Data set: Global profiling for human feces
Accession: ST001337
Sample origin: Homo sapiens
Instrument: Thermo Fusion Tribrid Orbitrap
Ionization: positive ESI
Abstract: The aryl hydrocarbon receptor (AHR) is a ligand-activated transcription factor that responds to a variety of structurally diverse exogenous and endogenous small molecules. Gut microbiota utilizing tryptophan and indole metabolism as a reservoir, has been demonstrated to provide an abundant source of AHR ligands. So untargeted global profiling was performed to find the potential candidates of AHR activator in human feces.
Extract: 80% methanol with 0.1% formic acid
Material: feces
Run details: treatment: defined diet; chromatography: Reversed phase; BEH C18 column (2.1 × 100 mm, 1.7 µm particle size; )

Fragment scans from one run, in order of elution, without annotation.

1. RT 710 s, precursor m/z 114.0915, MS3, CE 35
strong (>30%): 95.7688 59.0797

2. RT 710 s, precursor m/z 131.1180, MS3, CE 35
strong (>30%): 91.0541 86.2090 72.0812

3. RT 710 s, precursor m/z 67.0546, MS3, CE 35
strong (>30%): 59.6147 54.1941

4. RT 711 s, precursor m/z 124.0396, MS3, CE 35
strong (>30%): 124.0392 80.0497
medium (5-30%): 96.0447 78.0338
weak (<5%): 57.2242

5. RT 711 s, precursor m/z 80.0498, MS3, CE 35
strong (>30%): 80.0497
medium (5-30%): 53.0388
weak (<5%): 60.3369 52.6481 50.9587

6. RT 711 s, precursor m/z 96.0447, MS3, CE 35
strong (>30%): 96.0446
medium (5-30%): 78.0341 68.0498

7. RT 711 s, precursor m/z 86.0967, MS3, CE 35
strong (>30%): 83.5871 80.6976 78.3041 73.3899 73.1417 67.9790 66.1791 66.1205 64.3319 59.9154 57.1712 53.7474 53.1013 52.2947

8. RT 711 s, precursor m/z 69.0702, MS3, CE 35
strong (>30%): 66.7196 65.7818 65.7077 63.9591 63.9383 62.5872 61.3885 59.8838 59.1773 55.7180 53.9514 52.0366 51.7394 51.0420

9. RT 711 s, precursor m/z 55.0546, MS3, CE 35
strong (>30%): 53.1659 52.9999 52.5705

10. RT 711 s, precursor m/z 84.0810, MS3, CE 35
strong (>30%): 81.4085 78.3318 75.4019 74.7997 74.6663 64.4900 63.8274 57.9929 56.3461 55.9028 54.6010 52.8117 51.6657 51.0141

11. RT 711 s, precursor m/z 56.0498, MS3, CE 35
strong (>30%): 53.5162 52.5880 51.6712 51.1140 50.8008 50.4101

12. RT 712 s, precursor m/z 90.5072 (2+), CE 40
strong (>30%): 116.9724 115.9646 97.0099 72.0811 57.9351 56.9651
medium (5-30%): 178.2849 133.9755 110.0343 109.6099 83.8100 83.7777 65.5702 63.0165

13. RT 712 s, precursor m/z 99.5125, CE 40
strong (>30%): 75.1080 72.5848 64.3826 51.1400

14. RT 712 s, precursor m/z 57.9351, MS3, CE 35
strong (>30%): 54.7698 53.4202 53.2351 52.2850 51.0727 50.8909 50.2648

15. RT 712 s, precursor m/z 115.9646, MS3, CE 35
strong (>30%): 99.3463 82.9168

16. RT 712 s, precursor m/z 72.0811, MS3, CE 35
strong (>30%): 67.5275 62.5270 61.9653 61.1431 60.7440 60.3049 59.6466 58.1346 56.9027 54.9044 53.8401 52.4467 52.2516 51.0596

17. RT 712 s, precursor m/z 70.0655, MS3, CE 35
strong (>30%): 70.0653
medium (5-30%): 62.1101 54.5967

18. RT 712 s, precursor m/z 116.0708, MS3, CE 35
strong (>30%): 110.4386 104.1423 69.7469

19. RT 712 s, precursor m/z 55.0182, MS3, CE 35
strong (>30%): 51.0968

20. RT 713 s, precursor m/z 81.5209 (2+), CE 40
strong (>30%): 58.5049 56.9651
medium (5-30%): 79.0544 70.0130 67.5101 53.0389
weak (<5%): 100.4212 90.2349 55.2740 53.6963 51.2421

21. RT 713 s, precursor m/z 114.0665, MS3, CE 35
strong (>30%): 95.5224 75.4257 72.5102 52.5954

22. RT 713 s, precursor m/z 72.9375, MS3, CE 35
strong (>30%): 72.9375 69.4052 61.9810 57.2334 55.6851 54.2760 53.6186 52.5194 52.2854 52.0244 51.6926 51.2135 50.9545 50.7696

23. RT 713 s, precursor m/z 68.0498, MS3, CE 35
strong (>30%): 64.3728 63.5088 63.3571 63.0777 61.9484 60.2001 57.6327 57.4624 55.2504 54.0501 53.9993 53.1846 51.3139 50.7124

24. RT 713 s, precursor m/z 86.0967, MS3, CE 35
strong (>30%): 86.0966 50.2313

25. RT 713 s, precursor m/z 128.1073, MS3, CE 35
strong (>30%): 83.4564 79.3813 70.9744 66.4236 55.1800 54.1005

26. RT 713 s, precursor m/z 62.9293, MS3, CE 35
strong (>30%): 61.2197 59.8318 58.8000 58.4048 57.9584 56.5364 55.0112 52.8434 51.7350 50.9585

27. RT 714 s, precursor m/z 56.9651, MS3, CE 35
strong (>30%): 56.9652
medium (5-30%): 54.4017 54.0468 53.0838 51.7077 50.4485

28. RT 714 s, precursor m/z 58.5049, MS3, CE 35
strong (>30%): 53.3453 51.9922 51.8130 51.2522

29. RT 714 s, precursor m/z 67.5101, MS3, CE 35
strong (>30%): 61.3538 59.3831 53.2302 52.0994

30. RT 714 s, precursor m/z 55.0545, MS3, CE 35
strong (>30%): 55.3392
